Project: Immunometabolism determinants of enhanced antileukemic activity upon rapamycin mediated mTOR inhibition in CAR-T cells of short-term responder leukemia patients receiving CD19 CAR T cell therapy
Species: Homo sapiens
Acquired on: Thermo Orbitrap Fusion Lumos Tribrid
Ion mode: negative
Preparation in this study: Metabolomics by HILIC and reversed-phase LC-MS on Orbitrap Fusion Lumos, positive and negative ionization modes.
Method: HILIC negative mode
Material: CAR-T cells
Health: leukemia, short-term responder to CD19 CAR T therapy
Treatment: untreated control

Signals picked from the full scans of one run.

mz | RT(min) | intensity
130.9963 | 8.58 | 4.0e5
146.8668 | 8.58 | 2.7e5
96.9697 | 8.58 | 2.1e5
227.0231 | 8.58 | 2.0e5
261.8924 | 8.58 | 1.8e5
263.8894 | 8.58 | 1.1e5
148.8638 | 8.58 | 7.9e4
96.9221 | 8.58 | 7.4e4
297.8692 | 8.58 | 7.1e4
78.9591 | 8.58 | 6.9e4
299.8662 | 8.58 | 6.6e4
171.8315 | 8.58 | 5.7e4
211.0012 | 8.58 | 5.2e4
219.8554 | 8.58 | 4.7e4
221.8525 | 8.58 | 4.3e4
162.8391 | 8.59 | 3.6e5
259.8161 | 8.59 | 3.2e5
116.0100 | 8.59 | 1.2e5
256.8220 | 8.59 | 7.2e4
253.8269 | 8.59 | 6.5e4
258.8190 | 8.59 | 5.8e4
261.8131 | 8.59 | 4.5e4
116.0040 | 8.59 | 4.4e4
219.8454 | 8.60 | 9.9e4
210.9309 | 8.60 | 7.7e4
221.8425 | 8.60 | 6.2e4
213.8798 | 8.61 | 6.3e4
175.0013 | 8.61 | 5.2e4
180.8596 | 8.63 | 5.4e4
176.0387 | 8.64 | 5.7e4
174.9643 | 8.66 | 6.6e4
198.9543 | 8.66 | 6.4e4
108.9198 | 8.66 | 4.7e4
187.0379 | 8.66 | 4.4e4
87.9727 | 8.67 | 2.6e5
130.9573 | 8.68 | 9.8e4
125.9464 | 8.68 | 8.6e4
119.0350 | 8.70 | 3.6e5
125.9464 | 8.72 | 1.0e5
94.9906 | 8.73 | 5.7e4
129.0558 | 8.74 | 1.1e5
248.9794 | 8.76 | 6.2e4
122.0840 | 8.76 | 4.7e4
152.1169 | 8.77 | 5.7e4
328.4845 | 8.77 | 4.2e4
301.9827 | 8.78 | 6.0e4
138.8601 | 8.78 | 5.1e4
462.9900 | 8.78 | 4.6e4
195.9762 | 8.79 | 2.3e5
139.8970 | 8.79 | 2.1e5
193.9791 | 8.79 | 1.7e5
123.9493 | 8.79 | 1.4e5
125.9464 | 8.79 | 1.4e5
197.9732 | 8.79 | 1.1e5
108.9199 | 8.79 | 9.1e4
94.9905 | 8.79 | 8.8e4
329.4829 | 8.79 | 5.5e4
91.9668 | 8.79 | 5.2e4
127.9435 | 8.79 | 4.9e4
303.9797 | 8.79 | 4.5e4
354.9860 | 8.79 | 4.4e4
112.9992 | 8.79 | 4.3e4
87.9727 | 8.80 | 4.4e5
142.9729 | 8.80 | 3.4e5
140.9759 | 8.80 | 3.4e5
89.9697 | 8.80 | 3.2e5
74.9402 | 8.80 | 1.8e5
144.9700 | 8.80 | 1.2e5
106.9228 | 8.80 | 8.9e4
131.0350 | 8.80 | 5.9e4
250.9764 | 8.80 | 4.1e4
136.8628 | 8.81 | 5.2e5
77.0546 | 8.81 | 1.0e5
128.0354 | 8.81 | 6.9e4
138.8601 | 8.81 | 6.8e4
106.0776 | 8.81 | 5.0e4
150.0674 | 8.81 | 4.6e4
120.0383 | 8.81 | 4.5e4
117.0194 | 8.82 | 2.4e5
145.0507 | 8.82 | 5.9e4
88.0041 | 8.83 | 1.8e5
114.9203 | 8.84 | 4.2e5
129.0557 | 8.85 | 1.7e5
94.9654 | 8.85 | 8.8e4
130.9574 | 8.85 | 8.5e4
122.0840 | 8.85 | 7.8e4
112.9992 | 8.85 | 5.5e4
118.9267 | 8.85 | 4.3e4
194.9059 | 8.86 | 3.8e5
210.9308 | 8.86 | 2.0e5
159.9392 | 8.86 | 1.9e5
208.9346 | 8.86 | 1.7e5
213.8798 | 8.86 | 7.3e4
212.9270 | 8.86 | 6.2e4
195.9058 | 8.86 | 6.2e4
218.9653 | 8.86 | 4.9e4
141.8947 | 8.87 | 1.8e5
116.0040 | 8.87 | 6.6e4
129.0194 | 8.87 | 6.0e4
196.9018 | 8.87 | 4.4e4
259.8161 | 8.88 | 4.2e5
116.0100 | 8.88 | 1.6e5
219.8455 | 8.88 | 1.2e5
256.8220 | 8.88 | 8.8e4
221.8425 | 8.88 | 8.2e4
258.8190 | 8.88 | 7.6e4
253.8269 | 8.88 | 6.9e4
261.8129 | 8.88 | 5.6e4
160.9075 | 8.89 | 3.7e5
96.9697 | 8.89 | 2.3e5
261.8924 | 8.89 | 2.0e5
129.0558 | 8.89 | 1.8e5
263.8894 | 8.89 | 1.3e5
299.8662 | 8.89 | 7.8e4
160.8421 | 8.90 | 5.1e5
162.8391 | 8.90 | 4.6e5
139.8970 | 8.90 | 3.1e5
101.0245 | 8.90 | 1.3e5
116.9178 | 8.90 | 1.1e5
164.8362 | 8.90 | 1.1e5
78.9591 | 8.90 | 9.8e4
143.8922 | 8.90 | 5.0e4
132.9934 | 8.91 | 8.2e4
160.9355 | 8.91 | 2.0e5
123.9021 | 8.92 | 3.9e5
227.0231 | 8.92 | 2.8e5
144.0666 | 8.92 | 7.6e4
213.0171 | 8.92 | 6.5e4
119.0350 | 8.94 | 4.1e5
187.0977 | 8.94 | 1.6e5
319.0559 | 8.94 | 1.4e5
109.0408 | 8.94 | 5.5e4
272.0347 | 8.94 | 4.5e4
317.0588 | 8.95 | 9.7e4
413.0859 | 8.95 | 8.0e4
248.9733 | 8.95 | 6.2e4
321.0530 | 8.95 | 6.1e4
129.9945 | 8.95 | 5.8e4
223.7983 | 8.95 | 5.3e4
411.0888 | 8.95 | 4.8e4
219.8553 | 8.95 | 4.8e4
217.8580 | 8.95 | 4.6e4
215.8609 | 8.95 | 4.5e4
216.9812 | 8.96 | 9.7e4
226.0215 | 8.96 | 5.9e4
152.0024 | 8.97 | 9.9e4
134.8900 | 8.97 | 9.9e4
238.9129 | 8.97 | 7.3e4
130.8893 | 8.97 | 5.6e4
94.9251 | 8.98 | 5.5e5
144.8697 | 8.98 | 3.0e5
146.8668 | 8.98 | 2.9e5
117.9287 | 8.98 | 2.6e5
172.8425 | 8.98 | 2.1e5
239.9055 | 8.98 | 2.0e5
174.8396 | 8.98 | 2.0e5
154.8688 | 8.98 | 1.6e5
157.8629 | 8.98 | 1.5e5
122.9758 | 8.98 | 1.3e5
148.8638 | 8.98 | 1.0e5
156.8659 | 8.98 | 1.0e5
96.9222 | 8.98 | 9.6e4
151.8742 | 8.98 | 7.3e4
176.8367 | 8.98 | 6.2e4
198.0175 | 8.98 | 5.0e4
193.8156 | 8.99 | 1.3e5
196.8114 | 8.99 | 5.2e4
282.9847 | 8.99 | 5.0e4
137.8918 | 9.00 | 4.9e5
164.8393 | 9.00 | 2.0e5
209.9490 | 9.00 | 1.3e5
241.9026 | 9.00 | 1.3e5
138.8900 | 9.00 | 1.2e5
166.8355 | 9.00 | 1.0e5
179.8407 | 9.00 | 7.2e4
181.8376 | 9.00 | 7.0e4
184.9273 | 9.00 | 5.8e4
415.0830 | 9.00 | 4.9e4
174.8286 | 9.00 | 4.9e4
162.8425 | 9.00 | 2.1e5
128.8922 | 9.00 | 5.6e4
157.9083 | 9.00 | 5.5e4
136.8981 | 9.01 | 1.1e5
276.9780 | 9.01 | 4.2e4
182.9301 | 9.02 | 1.3e5
215.8863 | 9.02 | 1.2e5
201.8021 | 9.03 | 2.9e5
137.0226 | 9.03 | 1.6e5
265.0500 | 9.03 | 1.5e5
249.0551 | 9.03 | 6.7e4
99.9258 | 9.04 | 2.9e5
213.8893 | 9.04 | 1.6e5
273.0204 | 9.04 | 6.8e4
507.1158 | 9.04 | 5.0e4
125.0011 | 9.04 | 5.0e4
87.0088 | 9.05 | 3.5e5
186.0456 | 9.05 | 3.3e5
155.9521 | 9.05 | 6.1e4
257.9838 | 9.05 | 5.2e4
241.9737 | 9.05 | 5.0e4
252.8807 | 9.05 | 4.9e4
125.8732 | 9.05 | 4.9e4
171.0276 | 9.05 | 4.2e4
115.0208 | 9.06 | 1.3e5
135.0270 | 9.06 | 8.2e4
165.0750 | 9.06 | 5.0e4
221.0123 | 9.06 | 5.0e4
243.0623 | 9.07 | 1.5e5
206.1016 | 9.07 | 5.7e4
213.0044 | 9.07 | 5.2e4
128.9992 | 9.08 | 3.4e5
224.0245 | 9.08 | 6.1e4
134.8995 | 9.09 | 1.4e5
134.9004 | 9.09 | 1.1e5
136.8982 | 9.09 | 9.3e4
97.9651 | 9.09 | 7.3e4
103.0037 | 9.10 | 1.4e5
304.9883 | 9.10 | 4.2e4
509.1130 | 9.10 | 4.2e4
223.0393 | 9.11 | 7.7e4
118.9269 | 9.11 | 6.4e4
116.9342 | 9.11 | 5.2e4
172.8425 | 9.14 | 1.1e5
251.0595 | 9.14 | 8.8e4
256.0595 | 9.14 | 4.2e4
174.8396 | 9.15 | 1.1e5
171.8315 | 9.15 | 6.6e4
134.9008 | 9.17 | 8.5e4
87.0201 | 9.17 | 7.4e4
213.8799 | 9.17 | 8.2e4
221.8424 | 9.17 | 6.6e4
261.8129 | 9.17 | 6.0e4
218.0332 | 9.18 | 1.2e5
297.8692 | 9.18 | 7.6e4
250.0480 | 9.18 | 7.4e4
115.9207 | 9.19 | 1.1e5
100.9336 | 9.20 | 2.5e5
144.9235 | 9.20 | 1.1e5
132.9235 | 9.20 | 5.0e4
98.9068 | 9.21 | 1.7e5
71.0138 | 9.21 | 7.3e4
223.7983 | 9.21 | 6.4e4
100.9051 | 9.21 | 6.0e4
179.0561 | 9.22 | 1.8e5
242.0518 | 9.22 | 1.4e5
221.8005 | 9.22 | 4.6e4
105.0193 | 9.22 | 4.4e4
101.0244 | 9.23 | 1.9e5
161.0455 | 9.23 | 6.3e4
131.0350 | 9.24 | 3.8e5
254.0802 | 9.24 | 2.1e5
113.0244 | 9.24 | 1.5e5
127.0013 | 9.24 | 7.6e4
114.0197 | 9.24 | 7.1e4
281.0992 | 9.24 | 5.9e4
293.0491 | 9.24 | 5.7e4
87.0452 | 9.24 | 5.4e4
88.0405 | 9.24 | 5.2e4
143.0350 | 9.25 | 9.4e4
318.0292 | 9.25 | 5.9e4
269.0878 | 9.27 | 1.8e5
102.0098 | 9.27 | 1.7e5
271.9630 | 9.27 | 1.4e5
93.0094 | 9.27 | 9.9e4
252.0451 | 9.27 | 4.5e4
189.0405 | 9.28 | 5.1e4
171.9469 | 9.29 | 2.8e5
243.9680 | 9.30 | 2.3e5
118.9269 | 9.30 | 6.7e4
187.0419 | 9.30 | 5.8e4
119.0350 | 9.33 | 4.7e5
116.9342 | 9.33 | 6.7e4
137.0356 | 9.33 | 4.5e4
127.0765 | 9.34 | 2.1e5
257.9837 | 9.34 | 1.7e5
104.0100 | 9.35 | 4.2e5
75.0088 | 9.36 | 5.1e5
173.0819 | 9.36 | 2.0e5
189.0340 | 9.36 | 7.6e4
221.0601 | 9.37 | 2.1e5
116.9341 | 9.38 | 7.5e4
171.0275 | 9.38 | 4.9e4
146.9830 | 9.38 | 4.9e4
227.0592 | 9.38 | 4.5e4
148.9912 | 9.39 | 7.9e4
212.9276 | 9.41 | 8.8e4
211.9309 | 9.41 | 5.8e4
249.0551 | 9.42 | 2.6e5
250.9816 | 9.42 | 2.2e5
274.0867 | 9.42 | 2.2e5
209.9341 | 9.42 | 1.4e5
252.9785 | 9.42 | 1.0e5
234.9211 | 9.42 | 7.4e4
168.9974 | 9.42 | 7.3e4
262.9896 | 9.42 | 6.8e4
170.0822 | 9.42 | 6.1e4
286.9119 | 9.43 | 5.8e5
288.9089 | 9.43 | 2.6e5
287.9116 | 9.43 | 8.8e4
233.9242 | 9.43 | 6.5e4
313.9310 | 9.43 | 6.4e4
268.9014 | 9.43 | 5.7e4
132.9531 | 9.43 | 4.4e4
232.9247 | 9.44 | 4.8e5
219.0444 | 9.44 | 8.1e4
292.8915 | 9.44 | 7.8e4
364.8894 | 9.44 | 7.4e4
174.9537 | 9.44 | 6.7e4
256.9611 | 9.44 | 6.0e4
114.9363 | 9.45 | 1.5e5
310.9022 | 9.45 | 4.9e4
255.8223 | 9.46 | 2.6e5
197.8080 | 9.46 | 2.6e5
257.8191 | 9.46 | 2.5e5
259.8162 | 9.46 | 8.8e4
125.8998 | 9.48 | 3.0e5
127.8973 | 9.48 | 9.1e4
156.9446 | 9.49 | 6.2e4
189.8614 | 9.49 | 4.7e4
297.8228 | 9.50 | 8.7e4
291.0769 | 9.51 | 4.5e4
119.0170 | 9.52 | 4.4e5
173.0042 | 9.52 | 2.1e5
115.0037 | 9.53 | 2.3e5
169.8340 | 9.53 | 1.5e5
94.9807 | 9.53 | 1.3e5
167.8367 | 9.53 | 1.1e5
257.8192 | 9.54 | 2.7e5
255.8222 | 9.54 | 2.7e5
259.8161 | 9.54 | 9.6e4
209.9490 | 9.54 | 8.0e4
213.8798 | 9.54 | 1.3e5
130.9573 | 9.54 | 7.9e4
261.8925 | 9.54 | 6.0e4
299.8198 | 9.54 | 5.7e4
215.8767 | 9.54 | 4.5e4
173.8857 | 9.55 | 5.3e4
280.9980 | 9.56 | 4.6e4
171.8887 | 9.57 | 8.0e4
121.0295 | 9.59 | 2.0e5
165.0653 | 9.59 | 9.6e4
216.8537 | 9.59 | 6.0e4
261.0744 | 9.59 | 5.7e4
245.1031 | 9.60 | 4.3e4
130.0510 | 9.61 | 2.3e5
225.0307 | 9.61 | 1.1e5
429.1254 | 9.61 | 8.0e4
221.1547 | 9.61 | 7.6e4
395.0575 | 9.61 | 7.2e4
88.0405 | 9.61 | 6.7e4
248.0815 | 9.61 | 6.2e4
398.1236 | 9.61 | 5.7e4
165.0879 | 9.61 | 5.1e4
285.0992 | 9.61 | 4.8e4
302.9367 | 9.61 | 4.4e4
245.9837 | 9.62 | 1.1e5
132.9235 | 9.62 | 5.8e4
247.9976 | 9.62 | 5.7e4
293.1759 | 9.63 | 4.5e5
153.8687 | 9.63 | 4.0e5
132.9002 | 9.63 | 3.9e5
197.8080 | 9.63 | 3.6e5
100.9337 | 9.63 | 3.3e5
195.8110 | 9.63 | 3.0e5
195.0448 | 9.63 | 2.4e5
155.8657 | 9.63 | 2.4e5
191.0198 | 9.63 | 2.3e5
255.8222 | 9.63 | 2.2e5
257.8192 | 9.63 | 2.1e5
199.8050 | 9.63 | 2.0e5
274.9754 | 9.63 | 1.4e5
275.0359 | 9.63 | 1.4e5
115.9208 | 9.63 | 1.3e5
228.0281 | 9.63 | 1.0e5
175.0012 | 9.63 | 9.9e4
294.9444 | 9.63 | 9.5e4
168.9141 | 9.63 | 9.3e4
129.9945 | 9.63 | 9.1e4
292.9472 | 9.63 | 9.0e4
276.9723 | 9.63 | 7.3e4
316.8903 | 9.63 | 7.2e4
312.9086 | 9.63 | 7.2e4
226.0213 | 9.63 | 7.0e4
224.0243 | 9.63 | 6.9e4
325.9167 | 9.63 | 6.6e4
213.0283 | 9.63 | 6.4e4
111.0201 | 9.63 | 6.2e4
170.9112 | 9.63 | 6.2e4
155.0099 | 9.63 | 6.1e4
260.9957 | 9.63 | 5.9e4
138.8901 | 9.63 | 5.8e4
311.1688 | 9.63 | 5.6e4
258.9978 | 9.63 | 5.5e4
220.9710 | 9.63 | 5.5e4
442.1421 | 9.63 | 5.2e4
131.9915 | 9.63 | 5.2e4
150.8867 | 9.63 | 5.2e4
330.9189 | 9.63 | 5.2e4
157.8629 | 9.63 | 5.0e4
327.9137 | 9.63 | 4.8e4
